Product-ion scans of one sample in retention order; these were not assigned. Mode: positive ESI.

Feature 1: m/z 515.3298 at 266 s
95.0100	6
105.0605	5
119.0810	6
122.1051	5
134.1097	5
137.0558	5
166.0940	7
173.1364	5
203.1799	7
207.1224	7
211.1467	5
237.1037	9
267.2102	6
323.1974	5
333.2313	6
472.3169	6
494.3148	11
497.3234	25
498.3134	8
499.3389	6
513.3546	11
515.3347	100

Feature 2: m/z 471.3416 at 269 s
119.0846	16
121.0997	19
133.1017	18
145.0997	27
147.1153	24
159.1156	22
161.1316	18
163.1139	13
163.1429	12
173.1306	19
175.1479	28
177.1630	28
187.1479	90
189.1646	36
196.0603	28
201.1638	100
202.1661	15
203.1806	24
205.1569	99
223.1685	14
407.3298	16
425.3348	13

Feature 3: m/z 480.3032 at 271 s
98.0542	4
104.1055	11
124.0752	6
124.9984	5
135.1156	5
149.0969	55
150.0952	7
151.0760	4
159.1198	4
165.0906	23
174.1042	5
175.1128	10
175.1476	5
184.0734	46
189.1275	30
203.1401	9
273.1842	5
283.1696	8
322.2761	100
323.2767	18
480.3029	4

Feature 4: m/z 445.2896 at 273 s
109.0633	15
121.0641	16
161.0964	17
165.1270	22
173.0958	24
181.1213	20
183.1363	16
185.1324	16
227.1428	28
245.1534	19
265.1585	25
283.1692	20
301.1798	27
311.1997	20
313.2166	18
331.2271	28
391.2637	22
409.2737	50
410.2806	15
427.2837	100
428.2883	27
445.2946	18

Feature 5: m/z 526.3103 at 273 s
145.1005	31
147.1161	8
149.1319	12
159.1161	5
161.1317	5
185.1323	4
199.1493	12
201.1639	10
213.1638	11
215.1796	13
227.1436	6
227.1803	8
245.1547	8
309.2576	100
310.2614	25
319.2423	7
337.2534	23
338.2564	5
355.2628	40
356.2672	11
373.2744	8
526.3174	5

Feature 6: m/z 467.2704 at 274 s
104.1054	12
119.0838	4
125.0005	4
184.0725	100
196.0627	7
467.2762	16

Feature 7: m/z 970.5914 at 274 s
309.2568	48
310.2616	9
337.2504	19
355.2628	65
356.2637	13
373.2737	38
374.2779	11
445.2950	13
492.3106	4
508.3022	6
526.3158	100
527.3209	37
528.3285	6

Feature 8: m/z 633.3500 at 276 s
85.0265	18
117.0688	5
119.0838	9
130.0472	6
130.0850	14
131.0867	9
144.1007	22
145.1011	9
147.1161	6
148.0968	6
151.0773	5
159.1172	8
164.0381	15
173.1299	7
175.1500	5
183.0661	8
243.1433	5
274.1099	10
411.2500	6
456.3081	5
472.3387	5
633.3589	100

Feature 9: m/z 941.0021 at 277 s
84.0808	5
109.0928	4
129.0991	17
187.0695	8
187.1059	100
188.1090	18
189.1140	5
209.0912	10
242.1850	6
298.1442	8
316.1472	5
499.2844	6
500.2788	4
548.2986	4
646.3549	4

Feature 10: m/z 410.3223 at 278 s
114.0861	5
130.0656	5
135.0819	5
156.0826	16
170.1022	5
213.1649	7
237.1044	5
250.2530	100
251.2570	16
252.2525	5
256.1138	4
266.1881	5
311.1996	7
312.2000	9
339.2211	10
340.2271	7

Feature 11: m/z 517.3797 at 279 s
87.0443	3
104.1040	6
141.0637	6
175.1456	2
184.0732	41
185.0771	5
187.0822	2
202.0187	4
264.2681	10
277.1813	3
351.2448	2
449.1830	3
449.2570	6
450.2551	2
459.3201	4
464.1750	2
477.1358	2
487.3769	21
488.3781	5
515.3245	9
515.3691	16
517.3850	100

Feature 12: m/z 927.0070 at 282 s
129.1016	14
171.1125	24
183.1508	20
187.1071	75
203.1404	35
260.1594	16
274.0883	41
343.1419	23
359.2336	16
371.1373	97
372.1450	20
435.2748	12
456.2226	31
484.2224	100
485.2239	26
499.2906	13
583.2935	72
584.2951	25
585.2882	13
652.3099	16
670.3253	15
812.3922	14

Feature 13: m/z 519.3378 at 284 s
141.0653	100
142.0709	7
184.0730	32
192.0446	5
193.1176	4
202.0163	11
252.2662	18
253.2812	5
264.2684	62
265.2718	14
282.2787	5
367.2169	6
417.3116	21
418.3066	5
459.3258	7
471.2884	6
516.3790	5
517.2897	6
517.3486	21
517.3833	21
519.3405	80

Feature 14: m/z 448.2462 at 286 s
86.0035	9
91.0534	15
93.0684	8
105.0682	17
116.0687	9
117.0682	12
119.0841	13
131.0146	10
131.0846	14
132.0105	100
145.0993	9
146.0260	10
157.1000	8
158.0255	7
159.1150	7
160.0410	7
171.1161	5
173.1310	5
192.0324	10
342.2238	9
388.2289	17
402.2437	13

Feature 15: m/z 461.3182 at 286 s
87.0426	8
107.0808	8
121.0998	9
134.0548	6
149.0936	10
151.0757	47
165.0881	9
175.1116	9
175.1494	9
177.1697	9
189.1252	8
191.1057	100
191.1763	7
192.1105	7
199.1475	10
203.0390	7
247.1676	7
253.1959	23
254.2038	10
271.2069	33
298.2770	17
299.2757	7

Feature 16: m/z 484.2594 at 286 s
84.0794	7
91.0554	8
95.0836	10
98.9804	8
129.0983	7
149.0965	12
150.0936	9
155.0101	22
165.0871	8
173.0195	7
225.2192	7
269.1030	6
278.2809	8
299.2067	7
299.2561	100
300.2587	13
301.2682	7
312.2500	7
381.3286	6
400.3456	8
437.2682	8
482.3323	10

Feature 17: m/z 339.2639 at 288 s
106.0738	10
157.0983	20
159.1131	22
171.1182	21
173.1317	21
175.1451	12
185.1366	10
187.1501	18
189.1616	10
202.2191	16
213.1573	14
215.1777	10
217.1951	10
225.1648	10
241.1956	13
253.1979	14
255.2095	12
269.2279	15
281.2309	12
321.2569	100
322.2657	12
339.2685	55

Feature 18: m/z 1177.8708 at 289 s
339.2678	6
357.2785	100
358.2819	25
375.2890	16
785.5917	9
786.5938	4

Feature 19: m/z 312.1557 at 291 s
103.0530	6
112.0740	5
131.0480	15
141.0689	98
142.0731	9
161.0602	5
169.0644	100
170.0680	12
197.0599	31
198.0627	6
199.0755	19
227.0699	38
228.0725	5

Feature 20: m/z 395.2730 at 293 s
95.0505	53
95.0844	42
109.1039	76
121.0969	52
135.1190	56
144.1080	63
145.1012	50
155.0786	45
159.1204	46
161.1318	43
177.0956	42
179.0661	58
185.1360	46
195.1417	71
209.0765	42
229.1912	54
235.1381	54
247.1689	48
355.2202	60
357.2500	50
373.2260	53
393.2584	100

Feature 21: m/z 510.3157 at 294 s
95.0847	25
107.0864	30
135.1173	39
137.1059	88
145.1010	24
147.1161	43
149.1320	36
159.1173	34
161.1316	26
163.1140	33
175.1483	38
177.1289	52
189.1635	35
201.1644	100
211.1496	32
215.1780	66
218.0806	55
236.0926	74
321.2612	45
339.2687	50
492.3148	60
493.3126	26

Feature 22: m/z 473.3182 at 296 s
107.0860	6
132.0435	9
135.1138	5
137.0985	6
149.0970	8
155.0100	7
160.0378	17
161.1305	6
165.0899	14
173.1390	6
177.0808	5
178.0500	20
179.0540	8
189.1286	5
196.0590	44
197.0621	7
201.1627	12
299.2574	41
300.2651	6
310.2778	6
471.3086	20
473.3242	100

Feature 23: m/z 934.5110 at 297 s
143.1163	22
171.1150	18
183.1475	18
187.1067	100
188.1076	22
209.0899	18
242.1483	19
270.1833	14
274.0865	29
313.1829	13
343.1456	26
371.1399	99
372.1367	14
384.2214	14
456.2263	18
473.3263	13
484.2207	86
485.2205	30
597.2989	28
598.3091	26
684.3398	13
737.3705	17

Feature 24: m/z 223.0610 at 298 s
145.0179	13
164.9654	10
169.0340	35
178.9661	12
191.0004	78
191.9994	30
193.0004	10
195.9902	10
196.9750	32
207.0305	100
208.0319	30
208.9770	23
209.0100	79
210.0114	36
211.0073	16
216.9645	11

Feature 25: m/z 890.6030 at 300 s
129.0638	4
155.0066	8
216.0633	7
268.2582	5
299.2588	100
300.2645	14
337.2699	7
379.2227	15
397.3120	10
415.3227	6
422.2676	38
423.2636	7
440.2140	4
440.2776	74
441.2049	5
441.2721	18
443.2827	8

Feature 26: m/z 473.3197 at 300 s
107.0830	12
119.0845	16
121.0998	12
133.0999	17
159.1136	11
161.1313	13
163.1487	13
173.1316	15
175.1484	11
178.0488	15
187.1488	32
189.1622	24
191.1772	39
196.0588	38
201.1653	33
203.1779	22
247.1720	13
266.2866	13
299.2583	12
381.3135	10
471.3032	11
473.3239	100

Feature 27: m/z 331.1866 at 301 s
149.0587	7
169.1011	6
173.0587	22
183.0792	8
187.0754	8
191.1060	25
197.0958	21
200.0823	7
203.1069	10
205.1216	11
211.1119	7
215.1065	100
216.1102	14
217.1226	10
225.1270	33
229.1215	17
242.1302	7
243.1378	23
267.1735	33
268.1776	8
285.1841	45
286.1876	10

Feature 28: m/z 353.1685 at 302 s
91.0532	10
93.0675	21
95.0865	36
105.0693	11
107.0856	23
109.1002	9
119.0829	12
120.0881	8
121.0986	25
123.1165	8
131.0862	15
133.1019	15
135.1168	17
145.0986	15
149.1258	14
159.1137	16
188.1027	9
261.2166	14
262.2230	10
307.1672	100
308.1588	13
353.1704	67

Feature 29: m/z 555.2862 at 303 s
97.0997	4
98.9834	12
155.0095	100
156.0152	4
239.2346	9
243.0240	4
313.2747	36
314.2736	10
317.0634	7
393.2399	4

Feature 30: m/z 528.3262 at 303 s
135.1154	12
147.1158	12
149.1322	8
154.0497	8
159.1172	8
161.1323	14
175.1478	8
177.1273	8
201.1630	13
211.1484	13
215.1788	26
218.0810	11
229.1582	17
229.1948	9
236.0914	31
321.2574	28
322.2602	8
339.2676	50
340.2714	15
382.2010	9
492.3099	100
493.3146	34

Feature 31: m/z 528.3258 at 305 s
135.1158	11
147.1161	10
149.1316	9
154.0490	9
161.1317	12
175.1478	8
177.1272	9
201.1633	14
203.1423	8
211.1480	12
215.1792	23
218.0810	13
229.1585	15
229.1949	8
236.0916	32
295.2420	8
297.2576	8
321.2576	25
339.2679	49
340.2713	13
492.3102	100
493.3136	31

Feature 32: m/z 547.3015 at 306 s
107.0832	11
133.0988	9
149.1324	11
159.1167	9
161.1248	9
184.0713	15
187.1462	11
215.1751	12
225.1626	10
227.1799	11
236.0921	17
295.2452	13
321.2637	13
339.2629	30
340.2726	15
492.3073	59
493.3201	20
504.2830	14
520.2870	13
522.2883	13
530.2670	26
532.3022	100

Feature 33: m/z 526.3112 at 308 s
133.0991	13
135.1166	19
147.1156	16
149.1313	17
154.0498	13
159.1163	14
161.1325	18
187.1481	14
201.1635	19
211.1485	22
213.1638	16
215.1791	28
218.0807	16
229.1588	21
229.1945	13
236.0921	55
321.2564	30
337.2523	24
339.2676	61
340.2702	13
492.3113	100
493.3141	22

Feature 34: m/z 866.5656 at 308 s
435.2695	6
436.2758	4
548.2984	10
549.3040	4
550.2469	4
550.3137	100
551.3152	25
552.3227	7

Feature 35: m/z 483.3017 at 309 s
104.1045	5
105.0674	6
119.0844	5
129.0995	6
130.0864	16
147.1157	6
151.0688	6
165.0869	8
184.0718	11
187.1507	10
189.1340	6
191.1831	6
233.1567	6
293.2056	6
324.2872	10
333.2425	34
334.2417	7
337.1767	5
371.0693	5
382.3192	5
445.3362	5
483.3065	100

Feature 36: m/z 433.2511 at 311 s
84.0792	5
109.1036	6
113.0606	7
119.0844	5
151.0732	5
156.0933	5
159.1137	5
161.1357	7
187.1449	5
203.1797	5
231.0553	5
255.2119	7
270.0743	5
273.2166	7
329.2104	15
331.2224	20
333.2359	5
355.2248	9
373.2332	14
375.2460	5
431.2429	39
433.2570	100

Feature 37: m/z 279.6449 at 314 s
86.0942	9
104.1042	37
112.9898	36
118.9183	11
124.9982	17
131.0005	12
135.9210	6
136.9301	37
149.0094	10
154.9372	10
162.9473	14
166.0619	9
172.9510	17
180.9582	15
184.0739	100
190.9632	15
192.9568	10
198.9678	24
210.9669	6
216.9790	23
228.9775	9
240.1042	9

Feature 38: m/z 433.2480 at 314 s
85.0284	37
107.0732	27
141.0635	57
147.1016	26
150.1039	36
158.0929	41
159.1124	28
161.1363	45
165.0898	29
173.1293	34
184.0734	81
203.1422	45
206.1683	26
240.0917	29
251.1634	27
255.0667	28
255.2097	47
273.2236	38
316.2642	26
331.2234	100
355.2303	42
415.2575	33

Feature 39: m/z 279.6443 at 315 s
86.0942	13
91.0546	6
104.1060	48
112.9897	25
118.9175	10
124.9992	21
131.0007	9
136.9296	29
149.0109	7
154.9425	19
162.9462	22
166.0639	8
172.9529	18
180.9561	18
184.0728	100
185.0723	8
190.9630	29
192.9586	19
198.9675	29
210.9662	8
216.9786	41
228.9791	17

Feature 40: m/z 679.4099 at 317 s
307.1685	13
349.2343	100
350.2375	87
351.2416	19
353.1744	62
354.1752	15

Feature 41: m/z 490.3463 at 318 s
85.0279	30
95.0864	11
104.1067	35
108.0904	9
119.0855	9
131.0846	14
144.1012	9
145.1006	12
161.1311	15
162.1346	10
173.1295	20
174.1362	11
178.0511	24
184.0761	10
187.1465	15
196.0605	65
328.2657	11
454.2969	9
472.3062	30
487.3367	11
488.3477	12
490.3506	100

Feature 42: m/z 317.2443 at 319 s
81.0309	13
91.0528	10
97.0636	13
108.0913	10
117.0654	7
119.0815	10
129.0723	10
131.0830	10
133.1039	7
135.0801	9
147.0796	9
157.0620	7
159.1192	17
171.0811	27
173.1369	7
185.1343	7
187.1125	100
188.1135	13
199.1112	14
205.1192	8
213.1276	12
315.1952	11

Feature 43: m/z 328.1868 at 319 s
93.0696	6
103.0542	46
104.0560	5
131.0481	100
132.0503	8
135.0432	7
152.1083	5
161.0601	24
167.1349	5
215.1030	4

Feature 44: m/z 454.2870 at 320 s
98.9835	8
109.1002	4
155.0103	20
201.1608	4
239.2326	4
257.2474	14
282.2786	9
313.2741	100
314.2772	22

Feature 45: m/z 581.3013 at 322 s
93.0678	5
97.0995	5
98.9829	13
109.0994	6
121.0985	5
135.1136	10
149.1389	4
155.0094	100
156.0119	5
247.2413	11
265.2499	15
266.2519	10
339.2931	31
340.3057	5

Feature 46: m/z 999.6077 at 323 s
175.1456	26
185.1349	25
187.1474	54
189.1626	30
191.1417	30
191.1781	61
201.1634	44
203.1415	20
203.1790	42
235.1328	81
247.1701	19
391.2992	58
409.3076	23
419.2956	33
435.2889	33
437.3047	100
438.3095	35
439.3171	30
451.2832	21
453.2988	44
455.3160	30
481.2939	52

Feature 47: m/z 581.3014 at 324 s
95.0843	8
97.0993	7
98.9828	27
107.0816	7
109.1000	7
121.1015	6
135.1150	7
155.0095	100
156.0110	5
157.0158	4
177.1627	5
247.2420	11
265.2514	19
266.2536	4
317.0607	5
339.2898	34
340.2908	10
423.3119	4
531.3220	5

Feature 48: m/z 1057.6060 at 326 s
131.0821	63
155.0716	65
184.0717	100
200.0965	63
313.2759	59
421.3070	58
518.3205	74
539.3116	88
541.3236	74

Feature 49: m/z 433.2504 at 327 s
95.0867	3
107.0839	2
109.0684	3
109.1019	2
135.0774	5
147.1180	3
151.1115	3
165.0939	5
173.1317	3
175.1093	3
175.1492	3
187.1524	2
255.2091	3
273.2226	4
281.2241	3
331.2238	15
332.2307	6
333.2270	3
355.2257	10
356.2231	3
373.2338	8
433.2568	100

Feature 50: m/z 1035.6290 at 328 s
185.1326	29
187.1467	48
191.1779	23
201.1638	46
203.1794	21
205.1562	18
213.1654	17
235.1352	26
245.1539	19
249.1412	23
391.3023	35
409.3156	37
419.2958	40
435.2888	42
437.3040	82
438.3115	25
453.3052	20
455.3127	100
456.3232	24
465.3001	18
499.3076	41
500.3120	23

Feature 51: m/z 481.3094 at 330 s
85.0764	5
109.1015	11
119.0858	6
145.1018	7
149.0962	7
149.1295	5
151.0695	6
165.0922	46
166.0890	5
189.1249	12
201.1589	4
205.1194	8
224.1507	4
287.1697	5
311.2545	5
369.1789	5
418.2007	14
419.2791	4
421.2914	55
422.2991	11
479.3004	9
481.3152	100

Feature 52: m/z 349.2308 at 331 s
95.0839	4
98.9733	23
105.0637	8
116.9855	16
121.1078	3
134.9961	4
147.1179	4
151.0029	3
153.0691	4
158.9886	3
176.0293	4
253.1113	5
269.1559	3
287.1696	9
288.1730	6
289.2154	10
305.1794	13
315.1610	4
347.2509	5
349.2343	100

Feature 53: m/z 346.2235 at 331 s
91.0544	7
93.0678	13
95.0809	10
98.9734	100
105.0656	20
107.0844	21
109.1022	10
116.9835	25
121.1011	12
123.1200	7
133.0958	7
134.9980	7
135.1158	8
158.9956	9
227.9903	7
263.1292	6
269.1541	8
283.1320	7
287.1682	26
305.1826	50
306.1843	10
323.1890	14

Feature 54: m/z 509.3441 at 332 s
95.0851	14
98.9732	33
104.1062	18
116.9845	10
119.0852	23
147.1165	11
158.9950	15
165.0959	18
169.1302	12
177.0060	39
184.0722	17
192.0493	35
193.0479	15
287.1704	24
305.1779	60
306.1808	21
307.1599	24
323.1889	27
347.1935	18
365.2001	100
366.2009	20
425.2214	31

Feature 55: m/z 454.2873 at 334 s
282.2793	20
313.2734	100
314.2769	20

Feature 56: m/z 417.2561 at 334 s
109.0987	4
113.0581	2
125.0168	3
133.1040	2
147.1161	2
161.1306	2
163.1437	2
213.9540	6
215.9570	2
242.1067	2
255.2131	2
269.1317	2
269.9846	2
273.2259	2
282.1432	2
315.1986	2
315.2311	28
316.2351	4
324.1546	3
339.2286	4
357.2456	3
417.2603	100

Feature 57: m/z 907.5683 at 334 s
216.0638	7
282.2799	5
313.2733	100
314.2767	19
393.2397	8
436.2824	21
437.2808	5
454.2932	61
455.2947	13

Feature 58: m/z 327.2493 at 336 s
77.0368	5
79.0512	9
81.0687	27
91.0529	62
93.0688	80
95.0844	100
96.0866	10
97.0640	7
105.0687	32
106.0729	6
107.0844	73
108.0864	7
109.0996	48
119.0850	22
121.1000	40
123.1156	9
133.1007	16
135.0429	5
135.1159	28
147.1176	8
149.1319	9
249.2249	5

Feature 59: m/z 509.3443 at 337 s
95.0858	17
98.9738	47
109.1013	12
116.9857	16
121.0975	9
134.9968	15
158.9975	10
175.0273	9
177.0081	11
183.1030	23
192.1084	35
265.1455	22
305.1775	37
307.1580	100
308.1625	20
323.1899	25
325.1726	28
346.2295	17
347.1859	23
365.2007	46
366.2023	10
425.2195	30

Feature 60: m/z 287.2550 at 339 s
79.0525	8
81.0685	13
91.0537	11
93.0682	34
95.0842	100
96.0884	6
97.0651	7
104.1064	9
105.0691	9
107.0838	29
109.1001	36
121.1018	40
122.1044	8
123.1143	11
135.1168	19
137.1315	6
149.1335	11
154.9435	6
184.0754	21
198.9674	6
210.9631	6
216.9764	8

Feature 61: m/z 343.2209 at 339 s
111.0816	5
119.0873	7
144.0851	4
153.0099	4
184.0703	9
195.0787	7
223.0774	4
224.0794	5
284.2934	4
298.3080	24
299.3127	4
343.2238	100

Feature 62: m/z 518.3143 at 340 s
104.1063	37
146.9812	25
184.0721	8
313.2747	29
314.2752	8
415.2220	6
459.2481	100
460.2522	21
478.3291	5
518.3220	9

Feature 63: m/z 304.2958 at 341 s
91.0520	46
92.0546	5
93.0706	5
119.0834	10
121.1005	9
133.0998	5
147.1148	8
161.1309	5
173.1345	4
212.2367	100
213.2399	14
304.2989	38

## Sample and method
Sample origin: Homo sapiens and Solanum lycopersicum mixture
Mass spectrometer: maXis
Serum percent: 0
Material: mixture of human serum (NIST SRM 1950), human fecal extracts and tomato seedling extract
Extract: 70/30 methanol/water, SPE Oasis HLB
Title: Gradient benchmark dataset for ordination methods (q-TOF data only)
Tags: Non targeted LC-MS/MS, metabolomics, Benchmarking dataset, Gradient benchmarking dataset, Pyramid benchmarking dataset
